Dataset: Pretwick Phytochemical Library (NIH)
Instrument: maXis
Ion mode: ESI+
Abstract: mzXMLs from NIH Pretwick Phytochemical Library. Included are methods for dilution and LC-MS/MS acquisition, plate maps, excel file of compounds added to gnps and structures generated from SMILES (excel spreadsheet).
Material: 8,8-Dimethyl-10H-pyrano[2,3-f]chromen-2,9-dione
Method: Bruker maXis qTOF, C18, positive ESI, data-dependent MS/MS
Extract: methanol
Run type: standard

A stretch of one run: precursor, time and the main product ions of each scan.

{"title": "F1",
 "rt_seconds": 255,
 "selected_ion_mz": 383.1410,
 "mz": [328.2039,327.2031,239.1525,238.1238,226.1161,220.1103,212.1053,211.1290,210.1263,194.0951,184.1113,182.0968,174.0954,172.0752,168.0776,158.0960,144.0797,136.1105],
 "rel_int": [235,617,200,172,170,310,219,200,239,322,523,277,203,166,173,874,999,180]}

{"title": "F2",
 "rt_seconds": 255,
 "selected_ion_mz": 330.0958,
 "mz": [260.9056,258.0746,176.9004,170.1523,161.0584,154.9391,152.1413,139.1323,106.1440,105.0713],
 "rel_int": [475,213,495,388,999,446,650,301,475,466]}

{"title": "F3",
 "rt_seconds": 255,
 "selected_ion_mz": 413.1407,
 "mz": [381.2455,327.0111,277.1710,253.1805,236.1388,222.1223,214.1477,201.0865,196.1164,190.1532,182.1027,166.1219,156.1355,145.0899,140.1036,131.0848,131.0096,115.0312],
 "rel_int": [999,847,863,813,880,880,863,813,796,898,847,830,999,880,863,830,830,914]}

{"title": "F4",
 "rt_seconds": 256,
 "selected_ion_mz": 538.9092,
 "mz": [537.1589,451.4903,397.2024,394.2567,377.0910,374.9028,324.8767,311.8796,282.0465,281.0359,267.0430,186.9067],
 "rel_int": [149,326,255,213,312,333,333,220,269,999,191,78]}

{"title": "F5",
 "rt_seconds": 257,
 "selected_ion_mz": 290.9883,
 "mz": [245.0812,241.0515,218.0185,217.0484,214.0662,213.0525,189.0192,185.0625,183.8502,177.0142,171.0450,162.0282,161.0251,145.0288,143.0505,134.0379,133.0324,129.0685],
 "rel_int": [350,608,807,620,346,429,999,395,250,300,529,279,504,308,312,279,391,420]}

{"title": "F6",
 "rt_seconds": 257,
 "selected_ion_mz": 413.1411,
 "mz": [410.1546,323.2505,294.1400,281.0350,276.9659,260.0707,253.0415,220.1130,196.1139,190.1617,185.0964,178.1576,167.0359,166.1547,161.1038,158.0932,146.0865,136.0695],
 "rel_int": [721,721,688,721,999,802,786,753,688,688,753,721,721,950,721,802,852,704]}

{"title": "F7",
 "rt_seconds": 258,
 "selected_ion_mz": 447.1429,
 "mz": [444.9560,410.8528,360.6710,357.2207,354.1615,350.0161,343.3901,319.8853,302.3482,296.1441,281.0386,242.9530,189.0519,155.9321,134.0365,131.8610,130.0503,113.0696],
 "rel_int": [940,588,627,862,999,764,921,803,980,607,666,627,803,940,842,529,940,882]}

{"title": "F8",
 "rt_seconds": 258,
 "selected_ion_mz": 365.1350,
 "mz": [333.2680,309.1961,306.0486,288.8903,274.1546,248.1552,202.1637,196.0723,187.0976,164.1446,158.0909,157.0849,136.1111,132.9305,132.0782,125.9500,118.1259,113.9369],
 "rel_int": [696,999,460,516,438,438,449,505,550,550,819,572,471,449,438,527,460,494]}

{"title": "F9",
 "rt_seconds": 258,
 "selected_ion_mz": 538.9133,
 "mz": [536.3486,536.3163,464.8210,434.7787,372.9716,359.2474,342.8997,322.9396,320.9434,313.0625,312.7562,302.9022,282.0395,281.0373,279.1529,256.0744,240.0858,175.0422],
 "rel_int": [263,363,291,272,254,336,281,363,263,263,436,254,381,999,400,245,300,372]}

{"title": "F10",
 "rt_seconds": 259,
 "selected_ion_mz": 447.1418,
 "mz": [428.8902,405.6895,401.2440,391.9889,359.2364,350.8772,342.9332,317.0087,312.7213,287.0869,281.0522,256.9385,245.0830,158.0969,154.1257,149.0291,133.0798,122.1530],
 "rel_int": [678,622,697,999,942,905,735,565,980,584,848,697,735,603,905,603,622,905]}

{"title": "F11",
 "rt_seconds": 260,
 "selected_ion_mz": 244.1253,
 "mz": [228.1734,220.1164,214.0552,200.0809,189.0166,187.0624,184.0504,182.1087,175.0367,172.1126,161.1117,160.0298,147.0460,143.9632,133.0270,132.8893,131.0693,128.0563],
 "rel_int": [458,552,353,541,411,435,447,529,552,999,423,635,529,364,294,505,541,470]}

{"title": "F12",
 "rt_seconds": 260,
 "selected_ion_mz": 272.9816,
 "mz": [241.0522,224.8813,215.0376,213.9271,175.0318,163.0272,136.9883],
 "rel_int": [320,377,999,330,434,236,302]}

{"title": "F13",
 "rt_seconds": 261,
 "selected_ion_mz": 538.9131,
 "mz": [536.3092,403.1081,395.4843,343.8959,340.8393,334.8982,313.0636,300.0619,283.0425,282.0454,281.7768,281.0391,225.0276,222.9990,206.9089,163.1086,124.0831,95.0155],
 "rel_int": [111,91,119,91,91,119,85,107,89,119,97,999,87,93,85,79,97,119]}

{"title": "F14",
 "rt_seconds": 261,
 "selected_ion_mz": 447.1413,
 "mz": [343.1065,332.8689,316.1907,314.0250,282.0542,268.8945,253.0326,250.1787,235.7513,226.1576,216.8393,203.0195,175.0345,168.7952,165.0615,158.1545,156.9529,150.0269],
 "rel_int": [832,703,740,740,888,629,666,870,722,648,629,814,962,999,629,999,592,703]}

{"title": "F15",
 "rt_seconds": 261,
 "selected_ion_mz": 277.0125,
 "mz": [234.9636,216.9419,215.0931,213.0489,203.0734,189.0192,175.0385,172.0273,163.0323,147.0443,146.0363,132.9926,131.0522,127.0583,115.0572,105.0319,101.9443,100.9860],
 "rel_int": [398,390,390,440,432,398,999,474,372,398,398,432,398,381,423,415,381,372]}

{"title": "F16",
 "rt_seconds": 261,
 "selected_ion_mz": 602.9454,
 "mz": [430.9372,428.4041,410.0750,361.0419,354.8477,333.0323,321.2362,314.0687,313.0688,312.7812,282.0468,281.0368,258.3218,255.0176,254.0404,215.2157,203.0308,154.8802],
 "rel_int": [84,87,80,103,75,71,70,122,999,75,92,245,82,82,71,71,75,77]}

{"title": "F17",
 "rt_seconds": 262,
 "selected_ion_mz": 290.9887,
 "mz": [241.0482,218.0203,217.0460,214.0639,213.0569,207.0320,189.0173,186.0660,185.0582,177.0164,162.0309,161.0228,159.0425,157.0644,145.0276,134.0333,133.0276,115.0583],
 "rel_int": [236,664,709,209,434,236,999,261,298,341,525,538,178,192,374,267,176,194]}

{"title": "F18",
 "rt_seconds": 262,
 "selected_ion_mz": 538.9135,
 "mz": [471.2361,451.9859,313.0693,311.8907,291.0285,282.0414,281.1081,281.0410,244.0212,236.9564,228.1098,226.0823,198.0894,197.0882,192.0354,188.0215,159.8281,132.9900],
 "rel_int": [92,133,109,126,155,184,106,999,114,97,116,106,104,126,104,97,104,92]}

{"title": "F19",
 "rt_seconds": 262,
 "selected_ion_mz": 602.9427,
 "mz": [463.7104,390.9525,355.0982,332.0734,317.1676,315.0840,314.0743,313.0654,309.0361,285.0565,281.0438,277.0123,259.0832,259.0575,240.9220,238.9920,211.1325,193.0323],
 "rel_int": [175,224,175,220,175,184,211,999,197,157,305,179,166,188,179,170,197,224]}

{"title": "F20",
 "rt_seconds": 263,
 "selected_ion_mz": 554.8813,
 "mz": [551.3537,545.2532,523.9387,424.8719,376.8674,368.8813,361.0601,354.9070,343.0653,297.0206,285.1204,282.0536,281.0401,267.1150,263.9302,229.2023,162.1311,102.0627],
 "rel_int": [272,264,495,281,264,330,322,289,297,396,347,561,999,289,380,413,281,305]}

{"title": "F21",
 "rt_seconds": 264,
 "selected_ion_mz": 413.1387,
 "mz": [396.2593,395.2716,313.0621,285.9678,253.1428,252.9086,252.1526,243.9434,241.1649,236.1441,210.1197,204.1762,160.0755,158.0969,157.0847,148.8563,144.0742,136.1113],
 "rel_int": [444,999,481,444,500,481,490,444,527,592,767,481,536,481,425,453,564,425]}

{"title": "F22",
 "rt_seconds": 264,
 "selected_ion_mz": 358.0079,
 "mz": [356.1903,354.7382,328.0417,326.0440,313.0199,210.1850,195.0631,167.0719,165.1327,156.0412,152.8062,152.0478,141.0169,139.0757,122.0383],
 "rel_int": [95,51,156,87,85,133,999,215,82,61,72,251,90,210,100]}

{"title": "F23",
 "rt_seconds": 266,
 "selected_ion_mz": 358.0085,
 "mz": [355.3014,285.7261,196.0702,195.0619,195.0010,187.0624,185.0724,167.0671,156.0391,153.0495,152.0509,139.0741,137.0233,124.0535,122.0298,121.0320,113.9391,107.0465],
 "rel_int": [281,231,291,999,216,231,246,206,286,276,402,241,206,281,246,201,236,231]}

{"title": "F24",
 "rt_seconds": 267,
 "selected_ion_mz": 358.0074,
 "mz": [356.0708,335.0841,261.0739,197.0688,196.0708,195.0655,195.0345,184.0424,167.0728,161.0537,153.0430,152.0499,151.0428,139.0766,137.0280,135.0387,122.0365,109.0679],
 "rel_int": [175,144,212,293,556,999,362,206,275,269,293,256,368,225,212,300,194,281]}

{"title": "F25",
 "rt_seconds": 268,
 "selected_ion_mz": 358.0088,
 "mz": [253.0169,207.0321,202.0791,197.1331,195.0648,192.1517,167.0740,156.0442,140.0806,139.0743,137.0210,128.0449,124.0555,122.0381,113.0656,107.0465,100.0920,96.0575],
 "rel_int": [71,63,69,63,999,78,149,66,63,151,154,68,75,59,108,66,66,105]}

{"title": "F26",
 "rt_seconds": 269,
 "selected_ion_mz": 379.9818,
 "mz": [338.1839,323.0757,253.0862,215.1455,196.0668,195.0676,158.0868,152.0423,144.0801,137.0209,114.9013,101.9522],
 "rel_int": [632,775,734,775,795,673,918,714,938,795,999,856]}

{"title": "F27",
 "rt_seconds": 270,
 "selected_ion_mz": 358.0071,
 "mz": [256.2206,216.1041,214.0230,196.0686,195.0636,167.0670,165.0849,163.7929,158.9338,154.0292,152.0465,139.0752,137.0226,130.0844,124.0542,113.0612,110.1429,109.1031],
 "rel_int": [116,156,150,251,999,129,141,116,169,181,236,294,187,135,150,141,126,126]}

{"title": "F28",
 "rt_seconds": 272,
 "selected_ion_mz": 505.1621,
 "mz": [495.5381,478.0180,410.8487,407.2179,399.8096,386.8708,344.0838,325.9869,324.8380,279.8587,259.1154,250.1752,187.0813,176.9008,144.0777,125.0648,121.0992,110.0405],
 "rel_int": [593,762,711,779,711,728,575,829,593,677,796,711,931,660,999,897,762,813]}

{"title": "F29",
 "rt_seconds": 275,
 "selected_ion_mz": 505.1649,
 "mz": [502.2642,483.2279,473.2737,448.1945,428.6714,407.6880,389.2233,387.0471,372.7833,340.0384,301.1900,272.3254,229.1724,228.0830,214.1394,161.0560,153.0526,101.9482],
 "rel_int": [819,639,770,737,688,655,655,688,770,999,917,803,622,786,704,622,688,754]}

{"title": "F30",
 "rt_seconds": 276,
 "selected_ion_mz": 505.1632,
 "mz": [503.3202,463.2651,448.1865,418.9856,370.1024,331.2440,329.0200,327.1562,326.9150,319.0638,295.8773,255.0628,245.1453,230.8962,202.0903,195.0677,114.0581,103.8582],
 "rel_int": [999,566,666,583,716,583,549,533,816,849,650,733,882,549,516,832,766,616]}
